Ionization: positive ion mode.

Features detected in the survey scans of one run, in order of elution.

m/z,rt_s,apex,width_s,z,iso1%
155.010,585,1.9e1,7,-,-
186.974,586,3.4e1,6,-,-
112.520,586,8.2e0,8,-,-
184.997,587,1.5e1,6,-,-
115.972,589,2.1e1,3,-,-
112.524,589,8.5e0,6,-,-
130.974,590,2.9e1,12,-,-
186.970,590,2.7e1,5,-,-
169.987,591,9.8e0,3,-,-
143.967,592,1.6e1,3,-,-
142.967,593,1.3e1,5,-,-
130.012,593,9.1e0,8,-,-
158.012,594,1.0e1,5,-,-
241.901,595,1.7e1,4,-,-
182.987,595,2.8e1,4,-,-
201.018,595,2.3e1,5,-,-
143.965,595,2.0e1,3,-,-
100.511,595,1.9e1,12,-,-
114.979,595,1.2e1,4,-,-
145.940,597,1.1e1,5,-,-
461.284,597,9.5e0,5,-,-
112.021,597,5.8e1,11,-,-
128.956,597,3.1e1,9,-,-
112.524,597,1.0e1,3,-,-
100.012,597,8.9e0,7,-,-
446.270,598,2.7e1,6,-,-
169.986,598,1.0e1,4,-,-
171.997,598,8.3e0,3,-,-
460.287,598,2.9e1,11,-,-
100.515,598,2.6e1,5,-,-
460.273,599,2.7e1,12,-,-
186.969,601,3.1e1,8,-,-
115.970,601,1.8e1,14,-,-
101.072,601,8.1e0,4,-,-
155.004,602,3.6e1,4,-,-
182.994,602,2.8e1,5,-,-
201.015,602,2.2e1,5,-,-
112.520,602,1.1e1,5,-,-
111.524,603,1.7e1,19,-,-
183.089,603,1.1e1,4,-,-
130.973,603,2.2e1,6,-,-
159.972,604,8.1e0,5,-,-
201.017,605,2.8e1,10,1,14
446.274,605,2.1e1,8,-,-
102.093,605,1.5e1,4,-,-
253.227,607,1.0e1,5,-,-
112.019,607,5.4e1,8,-,-
337.251,608,1.7e1,5,-,-
100.016,608,9.1e0,6,-,-
110.023,609,3.1e1,48,-,-
185.986,609,1.1e1,7,-,-
346.307,609,3.8e1,6,-,-
335.277,609,2.6e1,6,-,-
128.961,609,2.6e1,4,-,-
117.960,609,1.0e1,6,-,-
101.072,609,9.1e0,7,-,-
112.522,610,1.2e1,4,-,-
700.377,610,2.5e1,6,-,-
139.994,610,2.4e1,6,-,-
243.221,610,1.0e1,4,-,-
261.233,611,3.3e1,9,-,-
568.265,611,8.9e0,3,-,-
155.008,611,2.4e1,6,-,-
286.133,612,8.5e0,2,-,-
128.958,612,2.8e1,10,-,-
336.278,612,1.3e1,5,-,-
111.988,613,2.0e1,4,-,-
732.307,613,1.6e1,6,-,-
159.978,613,8.1e0,4,-,-
498.332,613,2.2e1,9,-,-
460.283,614,3.1e1,7,-,-
366.160,614,3.0e1,10,-,-
155.003,614,2.1e1,6,-,-
569.235,614,1.0e1,6,-,-
660.385,614,2.8e1,5,-,-
182.989,614,2.7e1,7,-,-
139.998,614,1.9e1,3,-,-
368.654,614,1.0e1,10,-,-
677.398,615,2.9e1,6,-,-
111.525,615,2.2e1,17,-,-
515.328,615,1.9e1,6,-,-
367.655,615,1.6e1,4,-,-
110.022,616,2.5e1,5,-,-
695.416,616,2.2e1,5,-,-
369.155,616,9.1e0,10,-,-
335.270,617,3.2e1,2,-,-
678.402,617,1.4e1,5,-,-
158.971,618,4.8e1,3,-,-
169.989,618,1.1e1,7,-,-
139.994,618,2.6e1,3,-,-
111.987,618,1.4e1,5,-,-
143.963,618,1.4e1,4,-,-
366.654,618,1.0e1,5,-,-
731.310,619,3.4e1,5,-,-
135.125,619,1.2e1,4,-,-
337.243,619,2.2e1,5,-,-
522.301,621,1.2e1,6,-,-
110.025,621,3.0e1,3,-,-
360.320,621,2.2e1,11,-,-
201.010,621,1.8e1,4,-,-
477.287,622,3.3e1,7,-,-
286.635,622,1.1e1,5,-,-
140.998,622,1.0e1,6,-,-
158.967,622,4.5e1,7,-,-
700.365,622,1.9e1,5,-,-
100.015,622,9.1e0,5,-,-
492.284,624,3.8e1,9,-,-
477.301,624,3.2e1,4,-,-
100.511,624,2.2e1,5,-,-
117.966,624,1.0e1,4,-,-
201.016,624,1.8e1,4,-,-
158.008,624,1.1e1,5,-,-
115.971,625,1.8e1,6,-,-
113.020,625,1.1e1,9,-,-
497.325,626,5.1e1,13,-,-
705.352,626,2.5e1,5,-,-
733.332,626,2.0e1,5,-,-
368.156,627,2.8e1,6,-,-
695.422,627,5.4e1,10,-,-
286.135,627,1.0e1,3,-,-
515.325,628,3.2e1,7,-,-
186.974,628,2.8e1,8,-,-
156.989,628,9.1e0,5,-,-
100.515,628,2.8e1,4,-,-
112.522,628,1.3e1,4,-,-
704.336,629,1.8e1,4,-,-
569.250,629,1.4e1,6,-,-
368.162,629,3.1e1,3,-,-
139.994,629,3.0e1,17,-,-
285.122,629,8.5e0,3,-,-
261.231,630,5.4e1,7,1,28
367.160,630,5.7e1,11,-,-
520.283,630,4.8e1,3,-,-
100.511,630,2.5e1,4,-,-
705.334,630,2.2e1,6,-,-
111.521,630,1.5e1,5,-,-
516.320,630,1.3e1,6,-,-
115.967,631,1.4e1,5,-,-
595.295,631,2.6e1,11,-,-
141.001,631,1.5e1,9,-,-
102.094,631,1.4e1,6,-,-
450.234,631,1.0e1,3,-,-
184.990,632,1.6e1,4,-,-
130.973,633,2.2e1,12,-,-
128.955,633,2.4e1,7,-,-
286.126,634,1.1e1,5,-,-
158.970,635,5.7e1,28,-,-
113.021,635,1.2e1,4,-,-
112.970,635,8.1e0,5,-,-
452.265,635,3.0e1,5,-,-
128.960,635,2.3e1,7,-,-
182.989,635,2.3e1,3,-,-
130.976,635,1.9e1,3,-,-
275.209,635,1.2e1,5,-,-
155.001,636,2.3e1,12,-,-
595.314,636,1.9e1,5,-,-
540.321,636,1.3e1,6,-,-
277.624,636,8.1e0,9,-,-
111.522,636,2.5e1,6,-,-
185.990,636,1.3e1,3,-,-
143.967,638,2.3e1,10,-,-
201.020,638,1.5e1,5,-,-
130.972,639,1.9e1,4,-,-
452.256,640,2.6e1,4,-,-
201.015,640,1.8e1,7,-,-
368.161,640,1.4e1,7,-,-
730.298,641,4.5e1,11,-,-
577.286,641,1.3e1,6,-,-
110.023,643,3.3e1,36,-,-
100.513,643,2.7e1,25,-,-
730.307,644,4.4e1,7,-,-
701.390,644,1.0e1,5,-,-
354.285,644,3.7e1,7,-,-
155.004,644,2.7e1,7,-,-
700.364,644,2.1e1,4,-,-
182.992,644,1.9e1,3,-,-
112.966,644,1.1e1,5,-,-
335.272,645,3.7e1,4,-,-
731.323,645,2.7e1,5,-,-
128.956,645,2.6e1,12,-,-
497.327,645,1.5e1,4,-,-
111.525,645,2.1e1,9,-,-
142.965,645,9.2e0,3,-,-
367.663,645,9.1e0,3,-,-
143.970,646,2.3e1,4,-,-
113.020,646,1.1e1,6,-,-
145.971,646,9.0e0,5,-,-
694.403,646,4.7e1,2,-,-
595.307,646,2.2e1,4,-,-
115.967,647,1.7e1,5,-,-
241.895,647,1.6e1,5,-,-
145.959,648,1.3e1,9,-,-
117.966,651,1.0e1,7,-,-
201.020,651,1.9e1,8,-,-
112.521,651,1.7e1,6,-,-
158.971,652,4.6e1,16,-,-
577.286,652,2.6e1,6,-,-
102.095,652,1.4e1,4,-,-
139.997,653,3.1e1,10,-,-
493.285,653,9.1e0,2,-,-
